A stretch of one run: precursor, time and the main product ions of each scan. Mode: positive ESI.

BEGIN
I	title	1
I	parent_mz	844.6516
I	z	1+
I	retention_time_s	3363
|mz|Abundance|
|---|---|
|106.8899|74|
|125.9913|48|
|146.9806|75|
|176.1838|44|
|181.9005|39|
|184.0724|999|
|202.1276|43|
|209.9275|47|
|258.8825|46|
|281.2454|164|
|309.2783|192|
|353.9155|42|
|363.7907|51|
|661.5081|85|
|698.8574|45|
|705.7946|50|
|760.5688|64|
END

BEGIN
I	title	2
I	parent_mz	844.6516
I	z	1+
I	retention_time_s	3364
|mz|Abundance|
|---|---|
|184.1215|160|
|504.5772|61|
|588.4219|72|
|589.7293|39|
|603.8152|41|
|631.7664|27|
|657.7442|31|
|659.8342|215|
|661.8040|52|
|703.7153|999|
|704.4916|62|
|723.6847|68|
|754.6372|27|
|784.7039|280|
|785.6967|858|
|786.8132|368|
|799.0492|33|
|808.8958|37|
|809.7799|51|
|817.7784|29|
|826.8967|372|
|827.8807|42|
END

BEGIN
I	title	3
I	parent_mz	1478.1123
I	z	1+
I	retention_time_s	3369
|mz|Abundance|
|---|---|
|692.7629|20|
|716.8975|38|
|717.8228|88|
|718.7166|999|
|719.7745|25|
|731.7528|14|
|732.8329|182|
|736.5150|13|
|744.8040|18|
|747.1257|20|
|760.7288|926|
|761.7714|105|
|774.9008|99|
|786.7766|27|
|800.6846|14|
|803.8402|27|
|901.7865|52|
|943.2504|27|
|943.9512|91|
|1187.0483|26|
|1419.3344|49|
|1435.0524|14|
END

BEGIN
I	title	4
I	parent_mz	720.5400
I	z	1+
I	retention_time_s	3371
|mz|Abundance|
|---|---|
|184.0794|398|
|185.0765|58|
|186.0562|11|
|551.6898|12|
|577.6287|115|
|578.6736|366|
|579.6493|999|
|580.5414|21|
|647.5623|12|
|701.9028|17|
|702.7860|17|
END

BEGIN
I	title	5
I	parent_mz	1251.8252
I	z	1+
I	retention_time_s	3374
|mz|Abundance|
|---|---|
|264.2721|62|
|335.3771|212|
|356.0460|105|
|459.7872|197|
|624.3359|87|
|625.4183|93|
|631.6475|334|
|647.4746|151|
|663.6591|142|
|688.8764|117|
|690.2870|114|
|693.6487|144|
|760.7936|166|
|813.9208|125|
|905.5675|228|
|940.0214|242|
|960.9105|137|
|985.9919|200|
|1178.0162|79|
|1190.4933|227|
|1220.3732|407|
|1234.3885|999|
END

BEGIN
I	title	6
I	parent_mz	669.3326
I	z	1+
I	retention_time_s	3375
|mz|Abundance|
|---|---|
|181.1403|12|
|295.3300|999|
|296.1583|17|
|312.3890|16|
|340.0782|321|
|649.6750|16|
|650.5504|32|
|651.6668|279|
|652.4241|956|
END

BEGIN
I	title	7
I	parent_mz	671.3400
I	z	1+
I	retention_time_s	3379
|mz|Abundance|
|---|---|
|277.3326|37|
|295.3229|426|
|296.3126|141|
|297.3337|245|
|340.0293|100|
|341.1558|48|
|342.0512|138|
|540.5968|11|
|636.6585|12|
|652.1970|24|
|652.8894|40|
|654.2656|999|
|655.1321|19|
END

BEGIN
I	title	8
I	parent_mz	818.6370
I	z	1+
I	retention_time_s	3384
|mz|Abundance|
|---|---|
|184.1115|310|
|433.2776|15|
|436.6733|13|
|508.5233|14|
|552.7562|44|
|563.6989|28|
|601.7751|14|
|616.7198|14|
|631.7896|13|
|633.7052|47|
|635.4434|24|
|636.2031|16|
|673.1960|13|
|676.9750|19|
|677.7268|999|
|678.8326|16|
|679.5862|12|
|759.6997|150|
|760.8448|228|
|775.7909|32|
|800.9233|38|
END

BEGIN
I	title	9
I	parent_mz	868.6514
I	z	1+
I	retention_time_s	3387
|mz|Abundance|
|---|---|
|246.2481|73|
|305.2973|84|
|309.3753|200|
|385.4189|101|
|479.4222|88|
|480.5800|73|
|482.5147|150|
|504.5348|133|
|612.7615|146|
|613.7556|307|
|682.8566|104|
|683.7524|999|
|685.5806|135|
|727.6554|132|
|783.8000|177|
|808.7877|238|
|809.6680|118|
|810.7505|363|
|836.8374|83|
|850.8428|506|
|851.8041|175|
|853.0011|63|
END

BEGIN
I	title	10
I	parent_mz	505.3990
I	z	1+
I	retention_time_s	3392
|mz|Abundance|
|---|---|
|197.1628|57|
|223.1364|37|
|235.1556|58|
|277.2580|39|
|281.0769|215|
|282.0941|92|
|283.0851|157|
|337.1885|47|
|343.0405|43|
|375.4615|80|
|389.4313|37|
|393.4165|119|
|405.4734|36|
|417.2426|189|
|431.4967|36|
|445.5052|93|
|446.3789|134|
|447.4583|81|
|469.5703|88|
|487.5184|999|
|488.5262|93|
|497.0860|75|
END

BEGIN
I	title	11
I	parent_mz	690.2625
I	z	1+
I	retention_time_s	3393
|mz|Abundance|
|---|---|
|95.0853|35|
|104.1065|19|
|109.1012|37|
|121.1019|18|
|123.1159|20|
|135.1164|27|
|137.1315|18|
|184.0726|999|
|227.1988|22|
|308.2936|40|
|309.2973|32|
|325.2726|82|
|326.2757|123|
|327.2792|33|
|339.2881|84|
|340.2922|119|
|341.2954|53|
|381.3849|21|
|382.3873|24|
|549.5301|34|
|577.3430|30|
|633.4071|32|
END

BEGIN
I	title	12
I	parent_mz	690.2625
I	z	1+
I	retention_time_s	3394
|mz|Abundance|
|---|---|
|184.0226|263|
|325.3157|185|
|326.3680|235|
|339.3703|201|
|340.3584|284|
|350.2593|999|
|351.2614|765|
|352.2439|223|
|364.3033|837|
|365.2899|901|
|366.3041|210|
|378.3812|140|
|379.4103|212|
|382.3800|75|
|391.3558|73|
|549.6736|854|
|629.6763|83|
|633.5369|150|
|634.5481|73|
|671.6716|872|
|672.7007|590|
|673.6808|192|
END

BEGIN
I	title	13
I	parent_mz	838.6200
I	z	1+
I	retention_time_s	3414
|mz|Abundance|
|---|---|
|184.0941|999|
|185.0806|236|
|186.0579|95|
|262.1112|42|
|525.5431|11|
|553.4834|11|
|653.7013|114|
|740.8252|14|
|761.7057|12|
|778.8077|10|
|779.7188|12|
|791.7554|26|
|820.8558|20|
END

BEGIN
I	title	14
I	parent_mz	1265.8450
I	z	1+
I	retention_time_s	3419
|mz|Abundance|
|---|---|
|309.3054|314|
|505.4661|230|
|603.2422|180|
|632.8264|159|
|655.6304|157|
|775.6680|189|
|795.4280|295|
|812.9860|275|
|819.3933|281|
|952.3734|136|
|957.9601|331|
|958.9282|916|
|974.8751|317|
|985.5709|150|
|1039.8979|162|
|1134.2750|420|
|1150.5754|188|
|1206.0547|405|
|1207.0710|192|
|1221.3308|133|
|1247.0907|138|
|1248.1257|999|
END

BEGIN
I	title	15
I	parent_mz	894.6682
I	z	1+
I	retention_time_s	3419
|mz|Abundance|
|---|---|
|106.8898|73|
|146.9814|65|
|148.1097|50|
|151.0829|49|
|158.1171|81|
|184.0728|999|
|185.0762|62|
|215.8839|66|
|464.0991|55|
|503.1266|50|
|506.3502|59|
|507.3598|79|
|711.4283|205|
END

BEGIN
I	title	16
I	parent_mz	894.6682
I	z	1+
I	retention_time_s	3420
|mz|Abundance|
|---|---|
|506.5239|181|
|507.4771|203|
|591.5845|139|
|638.7891|260|
|639.6998|780|
|649.6978|115|
|709.8076|357|
|711.6263|123|
|761.7771|119|
|762.7682|613|
|763.6926|832|
|773.6974|108|
|776.7091|123|
|777.5516|93|
|809.6315|179|
|819.4253|92|
|834.9010|180|
|835.7173|144|
|836.8643|599|
|863.0706|141|
|876.7214|999|
|877.8827|286|
END

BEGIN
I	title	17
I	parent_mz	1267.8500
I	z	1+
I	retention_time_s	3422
|mz|Abundance|
|---|---|
|501.4281|188|
|632.0746|200|
|671.4816|293|
|748.6314|210|
|829.8348|216|
|831.8320|249|
|886.7352|237|
|927.9751|258|
|958.0077|242|
|1007.3093|295|
|1044.2640|254|
|1070.0979|271|
|1077.1614|377|
|1092.0875|288|
|1122.1892|213|
|1135.1377|226|
|1172.2980|239|
|1173.9916|317|
|1249.0563|999|
|1250.1790|625|
|1250.9974|331|
|1257.6758|577|
END

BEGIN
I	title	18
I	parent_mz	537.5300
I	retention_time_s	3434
|mz|Abundance|
|---|---|
|253.3130|60|
|271.2994|21|
|281.3047|999|
|282.2168|228|
|299.3135|324|
|309.3427|88|
|310.3111|13|
|327.3361|29|
|504.1685|90|
|518.8323|22|
|519.9603|398|
|520.7466|14|
END

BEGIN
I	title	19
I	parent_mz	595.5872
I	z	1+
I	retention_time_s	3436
|mz|Abundance|
|---|---|
|311.2614|12|
|339.3772|16|
|355.1474|25|
|464.5176|13|
|521.4504|19|
|535.5491|18|
|537.6266|999|
|538.7025|21|
|539.5991|33|
|559.6625|15|
|560.6805|15|
|563.3124|12|
|577.4423|223|
|578.5640|80|
END

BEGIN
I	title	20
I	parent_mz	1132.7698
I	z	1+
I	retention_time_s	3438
|mz|Abundance|
|---|---|
|309.3652|999|
|323.1924|145|
|337.3564|247|
|400.3135|152|
|429.4340|148|
|501.7266|146|
|593.7603|166|
|647.6993|222|
|719.7793|306|
|725.5383|243|
|781.0591|160|
|810.8704|521|
|847.8060|172|
|849.7402|181|
|861.9286|148|
|892.1204|143|
|903.1576|174|
|945.0228|227|
|1087.2157|200|
|1089.4652|208|
|1103.8992|191|
|1115.1292|768|
END

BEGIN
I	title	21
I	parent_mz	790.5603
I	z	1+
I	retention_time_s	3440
|mz|Abundance|
|---|---|
|95.0850|12|
|120.9657|255|
|124.9995|26|
|145.9973|25|
|164.0077|422|
|184.0726|999|
|185.0763|312|
|186.0770|275|
|187.0802|61|
|203.1785|20|
|264.2677|19|
|265.2703|19|
|341.3036|83|
|443.2520|20|
|461.2627|19|
|463.2186|45|
|605.5522|11|
|627.5325|224|
|649.5137|871|
|667.5175|28|
|747.4898|82|
END

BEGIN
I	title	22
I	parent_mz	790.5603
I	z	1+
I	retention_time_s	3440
|mz|Abundance|
|---|---|
|184.0298|111|
|185.0129|46|
|186.0517|32|
|404.4081|14|
|605.6732|999|
|606.5913|12|
|609.8064|11|
|649.6273|303|
|667.6776|27|
|731.6841|12|
|746.9630|10|
|747.6219|287|
|772.8525|18|
END

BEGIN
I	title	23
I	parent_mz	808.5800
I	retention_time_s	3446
|mz|Abundance|
|---|---|
|124.9995|18|
|146.9814|313|
|184.0729|999|
|185.0766|14|
|467.2520|12|
|603.5333|134|
|604.5359|10|
|625.5153|395|
|626.5189|31|
|749.5070|229|
|750.5140|20|
|808.5828|137|
END

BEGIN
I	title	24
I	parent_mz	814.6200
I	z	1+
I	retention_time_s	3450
|mz|Abundance|
|---|---|
|184.0414|987|
|184.9921|286|
|186.0420|98|
|505.4424|10|
|549.5178|10|
|607.6826|13|
|627.6902|12|
|629.6616|999|
|630.6066|14|
|631.7030|15|
|673.6201|91|
|690.9041|10|
|691.7006|17|
|716.7612|31|
|727.7021|18|
|754.7002|38|
|755.6331|246|
|756.5737|15|
|771.5897|150|
|796.0630|31|
|796.8438|59|
END

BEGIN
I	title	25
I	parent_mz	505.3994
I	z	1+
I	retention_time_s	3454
|mz|Abundance|
|---|---|
|137.1192|53|
|151.1013|58|
|165.1267|42|
|169.1026|48|
|221.1048|67|
|267.3284|49|
|281.1838|91|
|283.0380|57|
|323.3250|48|
|351.3455|52|
|365.3897|55|
|377.4104|40|
|393.4521|53|
|417.1277|70|
|421.4479|49|
|447.3442|43|
|449.5258|63|
|463.4953|39|
|473.5028|53|
|487.4902|999|
|488.5194|168|
|496.9270|153|
END

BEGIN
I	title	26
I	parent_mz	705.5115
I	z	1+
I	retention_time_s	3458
|mz|Abundance|
|---|---|
|184.0612|999|
|185.0420|112|
|314.3868|51|
|339.3421|81|
|340.3842|208|
|341.4095|127|
|364.3163|520|
|365.3543|756|
|366.4158|720|
|367.4192|149|
|391.3525|215|
|392.3722|228|
|393.4608|84|
|563.7651|56|
|564.6689|103|
|645.8099|119|
|647.6237|431|
|649.7477|90|
|669.8328|76|
|686.7662|542|
|687.7021|500|
|688.5999|86|
END

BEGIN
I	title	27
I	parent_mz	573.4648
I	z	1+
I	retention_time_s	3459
|mz|Abundance|
|---|---|
|233.1372|45|
|299.2000|32|
|317.3425|33|
|355.4109|21|
|356.4203|16|
|363.1473|16|
|383.3518|33|
|384.4223|26|
|441.5318|999|
|442.5231|327|
|461.6885|18|
|468.5590|38|
|499.6635|19|
|513.5182|20|
|514.9464|21|
|515.6253|83|
|517.5810|27|
|527.5815|25|
|554.7020|96|
|555.5736|277|
|556.5121|58|
|564.9058|16|
END

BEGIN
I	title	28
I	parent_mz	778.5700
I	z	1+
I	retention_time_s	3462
|mz|Abundance|
|---|---|
|184.0908|97|
|185.0826|43|
|186.0507|38|
|385.3822|227|
|386.3777|359|
|387.3967|232|
|388.7309|12|
|389.4152|205|
|390.3837|528|
|392.4061|760|
|393.3740|999|
|394.3711|471|
|395.2069|12|
|637.7307|41|
|719.7061|15|
|734.6936|10|
|759.7889|150|
|760.7487|529|
|761.9835|11|
END

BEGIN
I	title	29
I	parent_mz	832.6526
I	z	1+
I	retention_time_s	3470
|mz|Abundance|
|---|---|
|95.0852|12|
|98.9842|11|
|104.1068|11|
|109.1010|11|
|124.9995|57|
|146.9812|262|
|149.0444|19|
|184.0727|999|
|221.0843|14|
|239.0938|13|
|246.0878|118|
|281.0516|15|
|285.0080|22|
|299.0601|28|
|341.3034|33|
|344.9738|11|
|355.0679|28|
|359.0267|17|
|489.2355|13|
|627.5316|32|
|649.5129|126|
|832.6456|54|
END

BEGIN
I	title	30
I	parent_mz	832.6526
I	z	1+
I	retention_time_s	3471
|mz|Abundance|
|---|---|
|184.0178|69|
|221.0504|12|
|246.1720|26|
|281.0185|21|
|355.0645|79|
|356.0962|13|
|429.1648|17|
|503.3360|16|
|577.5099|30|
|605.6968|11|
|647.6732|14|
|649.6210|178|
|691.6510|90|
|709.6792|25|
|745.7119|16|
|772.9696|62|
|773.6353|999|
|774.7565|42|
|789.6868|66|
|814.7885|95|
|815.8420|37|
END

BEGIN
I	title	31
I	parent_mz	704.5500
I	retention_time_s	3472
|mz|Abundance|
|---|---|
|95.0854|19|
|109.1014|21|
|121.1009|14|
|184.0727|999|
|185.0762|56|
|265.2492|19|
|266.2559|15|
|266.2823|15|
|267.2867|30|
|268.2902|14|
|313.2726|64|
|314.2758|113|
|315.2799|60|
|339.2884|548|
|340.2919|964|
|341.2946|638|
|364.2599|102|
|365.2631|141|
|366.2657|83|
|563.5410|40|
|686.5335|30|
|704.5479|34|
END

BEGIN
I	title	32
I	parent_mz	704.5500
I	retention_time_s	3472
|mz|Abundance|
|---|---|
|184.0391|66|
|313.3567|19|
|314.3193|22|
|339.3098|154|
|340.3159|257|
|341.3235|150|
|364.3004|679|
|365.2893|999|
|366.2816|499|
|367.2401|11|
|390.2965|77|
|391.3184|124|
|392.3324|85|
|393.3050|19|
|563.6287|141|
|685.7238|101|
|686.6734|333|
END

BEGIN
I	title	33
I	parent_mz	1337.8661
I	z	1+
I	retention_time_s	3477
|mz|Abundance|
|---|---|
|502.5261|314|
|544.3962|294|
|637.7991|342|
|713.2951|302|
|782.6812|266|
|812.0719|277|
|884.9121|445|
|969.9586|264|
|971.0397|537|
|972.0039|862|
|972.9469|424|
|982.3326|288|
|1026.0157|278|
|1074.3970|283|
|1132.9653|715|
|1259.4863|294|
|1266.2006|295|
|1280.2563|380|
|1281.2512|553|
|1299.1161|346|
|1300.0928|449|
|1319.7617|999|
END

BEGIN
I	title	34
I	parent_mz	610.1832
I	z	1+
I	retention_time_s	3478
|mz|Abundance|
|---|---|
|149.0446|172|
|167.0551|50|
|221.0837|261|
|225.0423|29|
|239.0943|176|
|266.9982|34|
|281.0506|126|
|283.2625|23|
|285.0090|284|
|299.0611|225|
|326.9646|10|
|339.0375|10|
|344.9758|49|
|355.0690|999|
|359.0288|12|
|371.1007|11|
|373.0800|21|
|400.9840|109|
|415.0356|107|
|418.9945|86|
|489.0548|24|
END

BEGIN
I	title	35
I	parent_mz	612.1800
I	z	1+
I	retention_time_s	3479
|mz|Abundance|
|---|---|
|149.0444|270|
|167.0549|87|
|221.0835|300|
|222.0840|81|
|223.0802|119|
|239.0941|200|
|240.0948|61|
|241.0909|91|
|281.0504|111|
|283.0475|84|
|285.0088|321|
|286.0089|130|
|287.0059|251|
|299.0610|218|
|300.0610|91|
|301.0580|168|
|355.0689|595|
|356.0694|388|
|357.0665|999|
|402.9818|131|
|417.0338|130|
|420.9917|110|
END

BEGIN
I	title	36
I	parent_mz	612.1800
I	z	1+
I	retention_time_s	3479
|mz|Abundance|
|---|---|
|221.1289|50|
|222.1070|21|
|223.1469|30|
|267.0810|20|
|268.0938|11|
|269.0612|18|
|281.1097|52|
|282.1178|33|
|283.1414|44|
|355.1893|765|
|356.1732|652|
|357.1120|999|
|357.7365|73|
|371.1790|44|
|372.1804|35|
|373.1678|57|
|417.1185|16|
|491.1996|14|
|578.3080|31|
|579.2399|87|
|594.0974|24|
|595.2321|51|
END

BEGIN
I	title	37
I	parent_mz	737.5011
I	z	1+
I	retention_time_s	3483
|mz|Abundance|
|---|---|
|106.8830|26|
|106.9544|22|
|116.1065|92|
|123.1165|155|
|132.1001|27|
|144.9391|21|
|146.9812|266|
|184.0728|894|
|185.0764|330|
|186.0773|204|
|223.2484|23|
|255.1419|23|
|309.2748|44|
|311.2933|76|
|365.8725|23|
|368.3510|999|
|394.3676|44|
|591.5353|64|
|613.5184|106|
END

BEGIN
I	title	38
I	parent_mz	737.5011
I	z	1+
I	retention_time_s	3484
|mz|Abundance|
|---|---|
|184.0157|365|
|185.0648|99|
|186.0499|38|
|307.2097|35|
|311.3849|43|
|368.3654|999|
|369.2565|45|
|394.4623|45|
|591.7386|48|
|596.7922|26|
|613.6287|905|
|639.6624|61|
|677.7794|34|
|678.5657|30|
|679.7419|45|
|681.6351|26|
|690.6661|36|
|702.6880|61|
|705.8416|31|
|719.0188|80|
|719.6688|239|
|720.6946|158|
END

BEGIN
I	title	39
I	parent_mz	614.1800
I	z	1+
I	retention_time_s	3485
|mz|Abundance|
|---|---|
|149.0444|263|
|151.0410|152|
|221.0837|221|
|222.0842|98|
|223.0800|260|
|239.0940|170|
|241.0905|156|
|283.0474|119|
|285.0089|178|
|286.0088|143|
|287.0057|364|
|288.0062|130|
|299.0610|110|
|301.0581|242|
|355.0690|224|
|356.0690|274|
|357.0663|999|
|358.0670|460|
|359.0642|644|
|402.9807|116|
|404.9794|116|
|419.0307|105|
END

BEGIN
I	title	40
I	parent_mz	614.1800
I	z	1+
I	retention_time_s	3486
|mz|Abundance|
|---|---|
|221.0934|26|
|222.1011|24|
|223.0896|39|
|269.0023|15|
|281.0713|23|
|282.1208|17|
|283.0698|43|
|284.0695|20|
|285.1441|17|
|355.1581|188|
|356.1629|300|
|357.1283|999|
|358.1032|527|
|359.0925|596|
|373.1577|54|
|374.1865|28|
|375.1438|35|
|493.0892|16|
|580.2573|17|
|581.2066|102|
|596.3828|24|
|597.2718|65|
END

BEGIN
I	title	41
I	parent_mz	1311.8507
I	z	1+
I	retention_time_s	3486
|mz|Abundance|
|---|---|
|309.1870|444|
|350.2867|279|
|559.8541|392|
|580.9611|282|
|604.8604|269|
|647.5153|455|
|685.6680|314|
|699.5415|403|
|703.6199|337|
|742.0142|235|
|744.7852|999|
|746.8696|477|
|748.7834|253|
|1009.2263|321|
|1055.7991|340|
|1109.2828|296|
|1124.0802|408|
|1128.1012|245|
|1224.0967|234|
|1254.1681|307|
|1282.5933|524|
|1293.9739|928|
END

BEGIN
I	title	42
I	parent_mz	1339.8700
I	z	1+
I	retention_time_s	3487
|mz|Abundance|
|---|---|
|357.1503|340|
|646.9701|253|
|649.3783|339|
|732.9085|218|
|771.8120|284|
|873.7679|228|
|900.8027|368|
|906.0671|245|
|929.7476|241|
|1010.8464|302|
|1049.0317|367|
|1055.8849|397|
|1073.0610|211|
|1092.2828|220|
|1136.1648|406|
|1138.1071|427|
|1240.1644|309|
|1250.1766|241|
|1280.4189|389|
|1304.5238|879|
|1321.8005|999|
|1323.2173|586|
END

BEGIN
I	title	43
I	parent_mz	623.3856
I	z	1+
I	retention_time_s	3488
|mz|Abundance|
|---|---|
|399.1347|67|
|455.1969|376|
|511.2596|999|
|567.3212|182|
|623.3817|19|
END

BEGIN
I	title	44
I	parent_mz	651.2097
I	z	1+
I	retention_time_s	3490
|mz|Abundance|
|---|---|
|295.3371|75|
|325.3716|94|
|341.3418|153|
|549.6517|76|
|552.9023|77|
|590.9950|187|
|591.7924|139|
|592.6821|125|
|593.5268|215|
|594.5417|408|
|595.5706|436|
|597.4839|59|
|604.7177|64|
|614.8969|82|
|615.6828|70|
|618.6679|64|
|619.7722|130|
|623.6465|72|
|632.7113|999|
|633.6760|889|
|634.5518|108|
|642.8293|63|
END

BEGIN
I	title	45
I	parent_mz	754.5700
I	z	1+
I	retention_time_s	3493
|mz|Abundance|
|---|---|
|294.3644|12|
|361.3574|140|
|362.3434|256|
|363.3379|156|
|364.3219|25|
|365.3575|32|
|366.3461|15|
|390.3898|16|
|392.3937|630|
|393.3770|999|
|394.3550|542|
|613.6819|313|
|695.6558|39|
|711.6385|35|
|735.6932|68|
|736.7029|384|
|737.7810|11|
END

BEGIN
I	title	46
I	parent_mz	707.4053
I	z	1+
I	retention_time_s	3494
|mz|Abundance|
|---|---|
|184.0175|217|
|184.9220|20|
|237.2132|15|
|322.0200|351|
|333.3568|289|
|350.1907|13|
|351.3784|999|
|366.3691|15|
|367.3043|15|
|368.3943|14|
|441.4337|12|
|561.7395|12|
|564.6204|24|
|565.6470|92|
|566.6309|68|
|583.6805|24|
|587.6731|24|
|609.6591|19|
|651.6451|13|
|663.5734|16|
|688.8054|117|
|690.3351|700|
END

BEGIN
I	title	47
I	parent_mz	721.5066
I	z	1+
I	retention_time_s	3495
|mz|Abundance|
|---|---|
|184.0559|792|
|185.1179|187|
|186.1406|35|
|364.4167|10|
|598.6576|31|
|607.5009|25|
|663.5627|999|
|664.6261|31|
|676.5121|12|
|704.8024|15|
|705.6597|33|
END

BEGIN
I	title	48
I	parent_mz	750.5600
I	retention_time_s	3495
|mz|Abundance|
|---|---|
|95.0859|45|
|106.8851|47|
|120.9658|178|
|164.0078|409|
|184.0727|999|
|185.0762|290|
|186.0762|130|
|311.0767|44|
|327.1776|36|
|359.2640|54|
|361.2728|71|
|387.2866|121|
|412.2514|39|
|496.2450|48|
|514.5814|48|
|587.5354|98|
|607.3948|44|
|609.5209|110|
|626.0477|40|
|663.4525|54|
|703.4070|43|
|707.4944|450|
END

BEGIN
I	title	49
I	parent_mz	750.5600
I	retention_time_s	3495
|mz|Abundance|
|---|---|
|164.0252|26|
|184.0975|261|
|185.1390|76|
|359.4230|75|
|361.4470|117|
|364.3850|490|
|365.3383|40|
|366.3224|20|
|387.4320|249|
|390.3929|428|
|392.3574|388|
|412.4570|132|
|441.4151|39|
|587.7769|53|
|607.6583|28|
|609.7252|138|
|625.8382|39|
|626.7789|32|
|627.7711|72|
|663.6147|444|
|707.7020|999|
|732.6852|309|
END

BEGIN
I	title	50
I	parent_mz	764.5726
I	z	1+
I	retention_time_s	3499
|mz|Abundance|
|---|---|
|184.0447|521|
|185.1026|103|
|186.1282|70|
|280.3472|23|
|359.4409|23|
|361.4091|22|
|378.3242|999|
|379.1455|34|
|386.3918|26|
|387.3632|331|
|404.4263|66|
|406.3758|110|
|510.5306|23|
|577.6457|35|
|579.6619|214|
|584.6443|48|
|607.5535|29|
|623.6433|199|
|663.6234|268|
|720.6102|25|
|746.7849|214|
|758.2350|31|
END

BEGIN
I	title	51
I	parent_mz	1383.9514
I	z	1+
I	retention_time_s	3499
|mz|Abundance|
|---|---|
|331.2563|162|
|391.2203|878|
|519.9286|399|
|542.9309|413|
|792.9589|322|
|818.8599|999|
|972.8063|308|
|982.3209|189|
|1054.0356|555|
|1133.8888|817|
|1172.8571|628|
|1313.5714|514|
|1349.5128|342|
|1358.5526|282|
END

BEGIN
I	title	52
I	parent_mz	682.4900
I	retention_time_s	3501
|mz|Abundance|
|---|---|
|311.3637|83|
|337.2197|33|
|357.4357|28|
|399.3918|40|
|426.5078|53|
|443.2817|33|
|494.7045|56|
|509.5577|33|
|512.5964|57|
|537.6928|32|
|538.8299|33|
|556.7850|48|
|562.6758|107|
|566.0291|39|
|570.4455|46|
|594.6343|29|
|626.7756|32|
|655.4042|33|
|663.9583|38|
|664.8750|374|
|665.6014|999|
|666.8151|52|
END

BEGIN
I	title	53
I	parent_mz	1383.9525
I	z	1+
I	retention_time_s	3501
|mz|Abundance|
|---|---|
|412.7299|95|
|485.1765|122|
|648.6725|79|
|690.0918|67|
|730.4591|139|
|797.7876|340|
|969.6044|85|
|1020.9429|125|
|1022.0012|279|
|1095.9281|228|
|1111.9318|298|
|1182.8469|164|
|1184.0530|667|
|1230.4294|119|
|1275.2343|361|
|1277.9938|137|
|1300.3268|327|
|1302.9994|999|
|1357.9283|251|
END

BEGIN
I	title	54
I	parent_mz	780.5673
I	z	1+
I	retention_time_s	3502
|mz|Abundance|
|---|---|
|184.0738|39|
|365.3488|32|
|387.3806|221|
|388.3721|396|
|389.4427|226|
|390.3659|90|
|391.3954|102|
|392.3914|769|
|393.3755|961|
|394.3710|513|
|418.4316|23|
|419.3904|65|
|420.4825|39|
|637.8237|52|
|638.7664|133|
|639.7100|999|
|640.6311|24|
|721.6571|61|
|737.7267|30|
|761.8732|57|
|762.7097|349|
|763.6010|22|
END

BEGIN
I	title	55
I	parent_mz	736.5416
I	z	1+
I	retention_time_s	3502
|mz|Abundance|
|---|---|
|106.8911|16|
|124.9991|46|
|170.2024|15|
|184.0727|999|
|185.0762|256|
|186.0770|101|
|187.8614|16|
|294.3144|442|
|295.3180|422|
|296.3225|73|
|367.1032|21|
|379.2002|15|
|439.2079|51|
|467.1591|16|
|495.2610|327|
|511.9825|15|
|524.8917|17|
|550.8661|16|
|551.3245|165|
|552.3226|22|
|607.3842|41|
|610.9501|15|
END

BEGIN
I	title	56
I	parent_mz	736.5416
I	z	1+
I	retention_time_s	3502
|mz|Abundance|
|---|---|
|184.0446|219|
|185.1174|59|
|186.1758|25|
|295.3523|198|
|449.5258|11|
|551.7041|21|
|607.5900|62|
|663.5702|999|
|664.6746|29|
|700.7546|12|
|701.7839|28|
|718.7136|19|
|719.8707|24|
END

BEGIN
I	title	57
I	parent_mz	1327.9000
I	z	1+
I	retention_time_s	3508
|mz|Abundance|
|---|---|
|327.2067|34|
|384.3498|18|
|439.2906|70|
|440.3491|25|
|495.4376|269|
|496.3988|337|
|497.2823|77|
|551.5259|171|
|552.4698|333|
|553.6633|69|
|607.5651|187|
|608.5655|370|
|609.5883|228|
|663.4988|445|
|664.6572|999|
|665.6490|562|
|666.9521|31|
|668.0334|20|
|762.8545|20|
|1039.9447|25|
|1061.9937|21|
|1310.4110|25|
END

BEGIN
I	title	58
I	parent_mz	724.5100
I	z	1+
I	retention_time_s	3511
|mz|Abundance|
|---|---|
|184.1285|67|
|311.3099|182|
|361.4241|41|
|364.2731|245|
|386.3759|88|
|441.4189|20|
|464.4824|22|
|561.6007|21|
|583.6473|33|
|599.6400|50|
|600.5914|57|
|609.5352|57|
|626.6560|23|
|663.7667|89|
|664.6046|241|
|665.5651|877|
|667.7899|30|
|668.6161|22|
|681.5955|999|
|688.6580|22|
|706.6378|107|
|707.6569|20|
END

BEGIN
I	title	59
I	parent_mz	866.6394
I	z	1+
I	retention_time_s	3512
|mz|Abundance|
|---|---|
|184.1470|999|
|185.1185|198|
|204.0781|289|
|505.3486|61|
|506.4600|196|
|565.4038|70|
|611.7393|313|
|655.8110|124|
|681.7629|851|
|682.6561|146|
|699.7695|57|
|735.7579|103|
|787.8982|60|
|792.9866|57|
|806.7529|162|
|807.8235|149|
|808.7708|73|
|810.6686|58|
|820.0393|70|
|848.2563|61|
|848.9335|379|
|849.7594|139|
END

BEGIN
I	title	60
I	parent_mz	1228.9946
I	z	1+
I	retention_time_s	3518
|mz|Abundance|
|---|---|
|311.1391|598|
|496.5293|489|
|503.7121|261|
|518.5676|485|
|568.4059|389|
|624.6412|546|
|722.7104|256|
|815.9691|600|
|844.8813|377|
|868.6741|607|
|879.7355|999|
|1027.2657|354|
|1043.9945|728|
|1060.2239|422|
|1093.3140|599|
|1131.4027|873|
|1157.1401|271|
|1168.0791|365|
|1183.0745|542|
|1193.4595|297|
|1197.1560|543|
|1211.2166|833|
END

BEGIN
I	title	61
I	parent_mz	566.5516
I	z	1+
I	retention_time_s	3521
|mz|Abundance|
|---|---|
|310.3419|48|
|547.7032|34|
|548.6596|999|
|549.6593|171|
END

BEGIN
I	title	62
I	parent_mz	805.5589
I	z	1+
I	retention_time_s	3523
|mz|Abundance|
|---|---|
|237.1115|99|
|388.4033|84|
|390.4454|241|
|391.4071|194|
|415.4018|81|
|416.5001|154|
|418.3740|242|
|419.3691|177|
|442.3738|29|
|606.7772|52|
|620.7299|128|
|637.7331|24|
|663.8806|49|
|664.7363|193|
|745.8895|42|
|746.7570|88|
|747.8252|153|
|756.2778|999|
|762.6136|53|
|770.4182|26|
|787.8057|241|
|788.9149|49|
END

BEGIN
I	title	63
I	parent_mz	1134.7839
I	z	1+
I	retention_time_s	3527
|mz|Abundance|
|---|---|
|309.2582|275|
|335.3426|203|
|463.3605|203|
|520.4663|162|
|648.7821|185|
|756.0464|156|
|766.6334|181|
|776.8794|143|
|790.5415|213|
|826.7329|150|
|832.6405|221|
|971.9054|253|
|973.0137|380|
|1017.0424|164|
|1061.1027|234|
|1075.2720|243|
|1076.7510|216|
|1089.0647|163|
|1097.4076|175|
|1102.8234|330|
|1117.1428|999|
|1120.7292|191|
END

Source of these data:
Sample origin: Homo sapiens
Acquired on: LTQ Orbitrap Velos
Material: primary lung fibroblasts
Time: 0 h
Method: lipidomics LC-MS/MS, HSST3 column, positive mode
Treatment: icMERS-CoV infection
Title: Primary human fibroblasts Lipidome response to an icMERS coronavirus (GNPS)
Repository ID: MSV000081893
